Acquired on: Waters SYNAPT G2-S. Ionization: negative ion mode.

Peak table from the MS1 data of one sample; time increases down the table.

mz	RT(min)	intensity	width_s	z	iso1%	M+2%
369.068	5.53	1.8e5	14	-	-	-
302.066	5.53	1.8e5	26	-	-	-
330.010	5.53	1.6e5	12	-	-	-
343.044	5.53	1.3e5	19	-	-	-
366.005	5.53	1.2e5	21	-	-	-
228.123	5.56	5.3e5	13	-	-	-
171.101	5.56	4.5e5	11	-	-	-
651.186	5.56	2.3e5	15	-	-	-
163.039	5.56	9.1e4	15	-	-	-
288.018	5.59	5.3e5	11	-	-	-
364.015	5.59	5.2e5	23	-	-	-
726.287	5.59	5.0e5	9	-	-	-
151.040	5.59	3.3e5	9	-	-	-
226.015	5.59	1.9e5	17	-	-	-
255.013	5.59	1.3e5	11	-	-	-
287.020	5.64	4.5e5	21	-	-	-
242.997	5.64	4.3e5	19	-	-	-
311.071	5.64	4.2e5	17	-	-	-
236.989	5.64	4.1e5	13	-	-	-
349.999	5.64	1.8e5	25	-	-	-
219.068	5.64	1.4e5	13	-	-	-
402.172	5.67	4.3e5	8	-	-	-
254.014	5.67	3.5e5	21	-	-	-
408.053	5.67	3.3e5	32	-	-	-
431.050	5.67	2.3e5	21	-	-	-
404.099	5.67	2.1e5	14	-	-	-
226.017	5.67	1.9e5	15	-	-	-
421.043	5.67	1.8e5	19	-	-	-
377.144	5.71	5.2e5	13	-	-	-
260.112	5.71	4.6e5	17	-	-	-
368.094	5.71	4.6e5	15	-	-	-
369.025	5.71	3.5e5	12	-	-	-
565.150	5.71	3.5e5	17	-	-	-
493.139	5.71	3.5e5	6	-	-	-
325.039	5.71	3.4e5	15	-	-	-
315.017	5.71	3.1e5	15	-	-	-
621.194	5.71	3.0e5	10	-	-	-
211.063	5.71	2.8e5	26	-	-	-
389.130	5.71	2.7e5	13	-	-	-
259.971	5.71	2.6e5	8	-	-	-
608.162	5.71	2.6e5	8	-	-	-
259.031	5.71	2.6e5	46	-	-	-
395.089	5.71	2.5e5	10	-	-	-
441.097	5.71	2.3e5	10	-	-	-
238.061	5.71	2.2e5	10	-	-	-
203.041	5.71	2.0e5	10	-	-	-
349.155	5.71	2.0e5	13	-	-	-
451.036	5.71	1.7e5	8	-	-	-
445.048	5.71	1.6e5	21	-	-	-
262.047	5.71	1.6e5	8	-	-	-
212.043	5.71	1.4e5	10	-	-	-
432.178	5.71	1.3e5	21	-	-	-
543.242	5.71	1.3e5	28	-	-	-
553.071	5.71	1.3e5	15	-	-	-
366.012	5.71	1.2e5	15	-	-	-
216.910	5.71	1.1e5	21	-	-	-
329.030	5.71	9.5e4	16	-	-	-
405.050	5.74	5.0e5	17	-	-	-
343.136	5.74	5.0e5	10	-	-	-
304.084	5.74	4.2e5	21	-	-	-
503.114	5.74	3.8e5	8	-	-	-
196.007	5.74	3.6e5	23	-	-	-
241.119	5.74	2.7e5	12	-	-	-
403.160	5.74	2.0e5	17	-	-	-
187.097	5.74	2.0e5	10	-	-	-
379.160	5.77	4.9e5	10	-	-	-
489.124	5.77	3.7e5	8	-	-	-
283.126	5.77	3.5e5	12	-	-	-
268.028	5.77	3.2e5	12	-	-	-
265.075	5.77	2.4e5	19	-	-	-
207.069	5.77	2.0e5	33	-	-	-
210.081	5.77	1.7e5	10	-	-	-
246.986	5.77	1.4e5	10	-	-	-
379.032	5.77	1.4e5	14	-	-	-
317.996	5.77	1.1e5	12	-	-	-
509.230	5.81	4.7e5	8	-	-	-
416.057	5.81	2.9e5	12	-	-	-
540.123	5.81	2.7e5	6	-	-	-
171.066	5.81	2.7e5	17	-	-	-
294.021	5.81	2.6e5	19	-	-	-
384.048	5.81	2.2e5	14	-	-	-
311.000	5.81	2.1e5	12	-	-	-
318.062	5.81	1.7e5	10	-	-	-
380.057	5.81	1.4e5	19	-	-	-
242.103	5.84	4.8e5	10	-	-	-
306.099	5.84	4.7e5	13	-	-	-
323.080	5.84	4.0e5	8	-	-	-
295.014	5.84	2.5e5	19	-	-	-
218.012	5.84	2.5e5	12	-	-	-
153.057	5.84	1.9e5	10	-	-	-
547.140	5.88	5.1e5	17	-	-	-
231.069	5.88	3.2e5	13	-	-	-
231.034	5.88	1.4e5	18	-	-	-
339.073	5.91	3.5e5	17	-	-	-
285.133	5.91	2.1e5	19	-	-	-
251.069	5.94	4.4e5	15	-	-	-
199.097	5.94	3.3e5	13	-	-	-
270.011	5.94	3.1e5	27	-	-	-
290.104	5.99	4.7e5	46	-	-	-
525.131	5.99	4.3e5	15	-	-	-
263.113	5.99	3.1e5	13	-	-	-
271.027	5.99	1.8e5	48	-	-	-
185.027	5.99	1.8e5	23	-	-	-
267.089	6.02	3.4e5	21	-	-	-
291.039	6.02	3.4e5	11	-	-	-
234.081	6.02	3.0e5	17	-	-	-
367.207	6.02	2.5e5	19	-	-	-
221.048	6.02	2.5e5	13	-	-	-
475.166	6.02	2.5e5	16	-	-	-
505.168	6.02	1.8e5	16	-	-	-
167.038	6.06	5.2e5	19	-	-	-
501.128	6.06	4.8e5	15	-	-	-
201.112	6.06	3.9e5	19	-	-	-
246.990	6.06	2.9e5	19	-	-	-
233.084	6.09	4.1e5	18	-	-	-
510.108	6.09	3.6e5	11	-	-	-
257.048	6.09	2.4e5	10	-	-	-
509.086	6.09	1.7e5	12	-	-	-
444.191	6.09	1.7e5	32	-	-	-
422.100	6.09	1.3e5	15	-	-	-
229.108	6.09	1.1e5	15	-	-	-
409.077	6.12	5.3e5	35	-	-	-
389.124	6.12	5.2e5	21	-	-	-
333.103	6.12	3.8e5	15	-	-	-
254.101	6.12	2.2e5	10	-	-	-
431.050	6.12	1.9e5	17	-	-	-
195.063	6.12	1.3e5	8	-	-	-
305.064	6.12	1.3e5	15	-	-	-
323.080	6.16	4.7e5	12	-	-	-
263.058	6.16	4.3e5	14	-	-	-
241.114	6.16	3.6e5	12	-	-	-
290.997	6.16	3.4e5	13	-	-	-
299.084	6.16	3.1e5	10	-	-	-
242.137	6.16	2.8e5	17	-	-	-
370.131	6.16	2.7e5	21	-	-	-
457.081	6.16	2.5e5	15	-	-	-
431.196	6.16	2.2e5	16	-	-	-
493.210	6.16	2.1e5	12	-	-	-
392.143	6.16	1.8e5	10	-	-	-
265.074	6.19	5.2e5	16	-	-	-
472.166	6.19	4.4e5	14	-	-	-
425.090	6.19	4.1e5	14	-	-	-
667.181	6.19	3.6e5	15	-	-	-
314.017	6.19	2.9e5	10	-	-	-
230.997	6.19	2.2e5	19	-	-	-
353.068	6.22	4.3e5	11	-	-	-
422.078	6.22	4.0e5	13	-	-	-
346.133	6.22	3.9e5	8	-	-	-
651.185	6.22	3.6e5	6	-	-	-
251.062	6.22	3.6e5	27	-	-	-
292.047	6.22	3.3e5	17	-	-	-
272.020	6.22	2.4e5	19	-	-	-
205.050	6.22	2.0e5	8	-	-	-
329.118	6.22	1.7e5	13	-	-	-
226.017	6.26	4.1e5	11	-	-	-
323.985	6.26	2.4e5	15	-	-	-
353.129	6.26	2.0e5	19	-	-	-
415.188	6.26	1.5e5	15	-	-	-
369.117	6.29	4.6e5	11	-	-	-
502.076	6.29	4.1e5	17	-	-	-
391.068	6.29	3.6e5	17	-	-	-
229.018	6.29	2.8e5	13	-	-	-
461.206	6.34	3.5e5	19	-	-	-
469.203	6.34	1.9e5	19	-	-	-
306.993	6.34	1.7e5	17	-	-	-
358.096	6.37	5.1e5	9	-	-	-
397.004	6.37	2.9e5	13	-	-	-
266.104	6.41	5.0e5	8	-	-	-
155.107	6.41	4.3e5	8	-	-	-
221.084	6.41	2.9e5	27	-	-	-
413.180	6.41	2.5e5	8	-	-	-
315.091	6.41	2.1e5	13	-	-	-
537.193	6.44	5.0e5	10	-	-	-
215.128	6.44	3.9e5	10	-	-	-
602.106	6.44	3.3e5	12	-	-	-
333.095	6.44	3.0e5	23	-	-	-
447.125	6.47	5.2e5	12	-	-	-
276.986	6.47	2.6e5	12	-	-	-
287.146	6.51	3.4e5	28	-	-	-
293.112	6.51	3.0e5	16	-	-	-
370.071	6.51	2.2e5	19	-	-	-
497.184	6.51	1.8e5	14	-	-	-
265.070	6.54	5.5e5	12	-	-	-
411.067	6.54	4.7e5	19	-	-	-
282.992	6.54	4.1e5	19	-	-	-
247.064	6.54	3.2e5	21	-	-	-
172.052	6.54	3.2e5	17	-	-	-
344.031	6.54	3.1e5	34	-	-	-
430.051	6.54	2.7e5	13	-	-	-
240.034	6.54	2.6e5	10	-	-	-
437.071	6.54	2.2e5	15	-	-	-
405.046	6.54	1.8e5	19	-	-	-
543.239	6.61	5.3e5	15	-	-	-
555.122	6.61	3.1e5	17	-	-	-
207.068	6.61	2.5e5	9	-	-	-
549.251	6.64	4.2e5	11	-	-	-
428.195	6.64	3.9e5	13	-	-	-
297.007	6.64	3.8e5	9	-	-	-
508.109	6.64	3.3e5	11	-	-	-
414.035	6.64	3.3e5	9	-	-	-
475.038	6.64	3.0e5	17	-	-	-
435.218	6.64	2.6e5	13	-	-	-
431.050	6.64	1.7e5	17	-	-	-
419.207	6.69	4.7e5	13	-	-	-
585.119	6.69	4.3e5	17	-	-	-
306.134	6.69	3.7e5	21	-	-	-
233.085	6.69	3.6e5	17	-	-	-
497.235	6.69	3.6e5	29	-	-	-
685.263	6.69	3.5e5	40	-	-	-
589.237	6.69	2.5e5	13	-	-	-
304.120	6.69	2.3e5	17	-	-	-
243.128	6.72	4.9e5	19	-	-	-
467.190	6.72	3.9e5	30	-	-	-
293.103	6.72	3.7e5	15	-	-	-
528.247	6.72	2.8e5	46	-	-	-
333.169	6.75	5.0e5	11	-	-	-
430.208	6.75	4.4e5	23	-	-	-
447.217	6.75	3.9e5	28	-	-	-
270.136	6.75	3.5e5	8	-	-	-
411.169	6.75	3.3e5	10	-	-	-
100.177	6.82	5.2e5	10	-	-	-
395.169	6.82	3.8e5	12	-	-	-
641.239	6.82	2.8e5	12	-	-	-
225.148	6.86	2.8e5	12	-	-	-
301.178	6.89	5.2e5	8	-	-	-
376.162	6.89	4.8e5	14	-	-	-
162.022	6.89	4.3e5	14	-	-	-
353.032	6.89	3.6e5	25	-	-	-
315.164	6.89	3.2e5	19	-	-	-
275.058	6.89	1.7e5	8	-	-	-
831.320	6.96	5.4e5	9	-	-	-
297.116	6.96	5.1e5	17	-	-	-
243.124	6.96	4.9e5	9	-	-	-
335.181	6.96	2.4e5	13	-	-	-
339.128	6.99	4.8e5	15	-	-	-
483.223	6.99	3.3e5	25	-	-	-
266.139	6.99	1.9e5	15	-	-	-
397.060	7.04	4.6e5	11	-	-	-
471.220	7.04	4.5e5	15	-	-	-
442.209	7.04	4.1e5	17	-	-	-
409.061	7.04	3.5e5	11	-	-	-
245.138	7.04	3.4e5	11	-	-	-
508.106	7.04	3.3e5	25	-	-	-
329.173	7.04	3.1e5	15	-	-	-
337.057	7.04	2.9e5	13	-	-	-
335.118	7.04	2.7e5	15	-	-	-
232.995	7.04	2.6e5	13	-	-	-
499.074	7.04	1.6e5	19	-	-	-
469.208	7.07	4.5e5	11	-	-	-
285.169	7.07	4.4e5	13	-	-	-
166.063	7.07	4.2e5	11	-	-	-
211.043	7.07	4.0e5	15	-	-	-
245.011	7.07	2.5e5	17	-	-	-
399.199	7.07	2.5e5	19	-	-	-
269.012	7.07	1.7e5	21	-	-	-
332.191	7.10	5.2e5	8	-	-	-
245.082	7.10	4.3e5	10	-	-	-
585.121	7.10	3.2e5	12	-	-	-
283.153	7.10	3.2e5	17	-	-	-
283.085	7.10	2.2e5	19	-	-	-
165.056	7.10	2.1e5	15	-	-	-
323.023	7.10	1.7e5	8	-	-	-
309.012	7.10	1.6e5	18	-	-	-
481.229	7.14	5.0e5	19	-	-	-
325.188	7.14	4.8e5	10	-	-	-
265.072	7.14	3.5e5	21	-	-	-
230.139	7.14	2.9e5	8	-	-	-
311.023	7.14	2.6e5	14	-	-	-
657.273	7.14	2.6e5	15	-	-	-
310.039	7.14	2.5e5	10	-	-	-
461.159	7.14	1.9e5	13	-	-	-
529.256	7.14	1.8e5	16	-	-	-
404.182	7.14	1.6e5	16	-	-	-
237.080	7.17	5.4e5	10	-	-	-
402.173	7.17	5.3e5	21	-	-	-
835.349	7.17	4.8e5	10	-	-	-
874.389	7.17	4.1e5	6	-	-	-
285.080	7.17	3.8e5	10	-	-	-
137.061	7.17	3.6e5	14	-	-	-
337.132	7.17	3.4e5	18	-	-	-
541.240	7.17	2.7e5	12	-	-	-
245.046	7.17	2.7e5	10	-	-	-
241.141	7.17	2.2e5	12	-	-	-
372.145	7.17	2.1e5	12	-	-	-
282.008	7.17	1.9e5	10	-	-	-
235.099	7.21	5.3e5	10	-	-	-
213.112	7.21	4.9e5	14	-	-	-
175.025	7.21	4.8e5	14	-	-	-
755.275	7.21	4.8e5	8	-	-	-
771.266	7.21	4.5e5	12	-	-	-
240.123	7.21	3.4e5	10	-	-	-
181.053	7.21	3.0e5	14	-	-	-
271.156	7.21	2.7e5	19	-	-	-
522.203	7.21	2.6e5	15	-	-	-
439.156	7.21	2.4e5	10	-	-	-
248.095	7.21	2.3e5	19	-	-	-
459.217	7.21	2.1e5	12	-	-	-
597.122	7.24	5.3e5	21	-	-	-
284.150	7.24	4.7e5	23	-	-	-
539.236	7.24	4.3e5	17	-	-	-
317.109	7.24	3.7e5	16	-	-	-
223.065	7.24	3.5e5	15	-	-	-
307.083	7.24	2.5e5	21	-	-	-
391.048	7.24	2.3e5	11	-	-	-
253.144	7.24	2.1e5	18	-	-	-
307.029	7.24	2.0e5	18	-	-	-
305.016	7.24	1.8e5	8	-	-	-
233.085	7.24	1.6e5	8	-	-	-
553.208	7.27	5.2e5	13	-	-	-
363.172	7.27	3.9e5	15	-	-	-
651.261	7.27	3.8e5	18	-	-	-
477.170	7.27	3.4e5	17	-	-	-
162.023	7.27	3.3e5	6	-	-	-
265.142	7.27	3.1e5	24	-	-	-
585.112	7.27	2.7e5	25	-	-	-
353.124	7.27	2.4e5	19	-	-	-
228.010	7.27	2.4e5	15	-	-	-
430.206	7.27	2.2e5	19	-	-	-
203.016	7.27	1.9e5	17	-	-	-
266.141	7.27	1.6e5	27	-	-	-
331.139	7.31	5.5e5	19	-	-	-
316.121	7.31	3.8e5	17	-	-	-
739.283	7.31	3.2e5	15	-	-	-
445.043	7.31	3.1e5	68	-	-	-
257.041	7.31	2.3e5	15	-	-	-
204.026	7.31	2.2e5	21	-	-	-
219.048	7.31	2.1e5	13	-	-	-
344.031	7.31	2.0e5	30	-	-	-
579.120	7.31	1.6e5	21	-	-	-
267.160	7.31	1.5e5	17	-	-	-
312.176	7.31	1.4e5	11	-	-	-
172.098	7.31	1.2e5	34	-	-	-
355.973	7.34	5.5e5	17	-	-	-
475.039	7.34	5.1e5	46	1	25	-
212.129	7.34	4.8e5	9	-	-	-
273.080	7.34	4.8e5	19	-	-	-
239.092	7.34	4.6e5	11	-	-	-
292.156	7.34	4.2e5	13	-	-	-
221.021	7.34	3.5e5	19	-	-	-
414.031	7.34	2.3e5	38	-	-	-
366.101	7.34	1.7e5	11	-	-	-
445.036	7.39	3.6e5	21	-	-	-
267.091	7.39	3.6e5	15	-	-	-
373.142	7.39	2.1e5	21	-	-	-
569.101	7.39	2.0e5	31	-	-	-
263.128	7.42	5.5e5	11	-	-	-
351.053	7.42	4.5e5	11	-	-	-
432.219	7.42	4.3e5	15	-	-	-
387.005	7.42	3.0e5	15	-	-	-
196.098	7.42	2.4e5	9	-	-	-
333.212	7.42	2.2e5	13	-	-	-
263.092	7.42	2.1e5	11	-	-	-
254.994	7.42	2.0e5	11	-	-	-
439.192	7.42	1.5e5	21	-	-	-
640.193	7.42	1.5e5	17	-	-	-
193.036	7.45	5.3e5	8	-	-	-
277.038	7.45	4.4e5	8	-	-	-
272.096	7.45	4.0e5	6	-	-	-
381.077	7.45	2.5e5	10	-	-	-
355.138	7.45	1.7e5	21	-	-	-
474.136	7.45	1.2e5	31	-	-	-
274.110	7.49	4.3e5	12	-	-	-
313.179	7.49	3.9e5	10	-	-	-
253.121	7.49	3.2e5	8	-	-	-
465.181	7.49	2.6e5	15	-	-	-
399.051	7.49	2.1e5	12	-	-	-
147.045	7.49	1.6e5	10	-	-	-
116.035	7.52	4.3e5	10	-	-	-
611.177	7.52	3.1e5	10	-	-	-
148.053	7.52	2.5e5	12	-	-	-
327.052	7.52	1.7e5	18	-	-	-
335.182	7.52	1.3e5	21	-	-	-
259.098	7.56	4.9e5	14	-	-	-
475.231	7.56	4.3e5	13	-	-	-
351.152	7.56	4.1e5	17	-	-	-
215.072	7.56	3.7e5	23	-	-	-
311.171	7.59	4.3e5	23	-	-	-
317.034	7.59	3.4e5	16	-	-	-
191.075	7.59	3.2e5	21	-	-	-
591.064	7.59	1.5e5	8	-	-	-
473.149	7.62	5.4e5	17	-	-	-
575.087	7.62	4.2e5	10	-	-	-
599.132	7.62	2.9e5	19	-	-	-
453.199	7.62	1.8e5	10	-	-	-
258.984	7.62	1.6e5	19	-	-	-
569.094	7.62	1.4e5	15	-	-	-
214.145	7.62	1.0e5	10	-	-	-
340.203	7.62	7.1e4	30	-	-	-
288.093	7.66	4.5e5	9	-	-	-
357.148	7.66	2.6e5	11	-	-	-
248.991	7.66	2.4e5	13	-	-	-
549.163	7.66	2.2e5	17	-	-	-
249.150	7.66	1.7e5	11	-	-	-
311.096	7.66	1.2e5	17	-	-	-
152.896	7.66	1.1e5	23	-	-	-
196.886	7.66	9.9e4	19	-	-	-
146.939	7.66	8.0e4	11	-	-	-
299.097	7.69	4.3e5	19	-	-	-
268.156	7.69	3.7e5	15	-	-	-
248.130	7.69	3.4e5	17	-	-	-
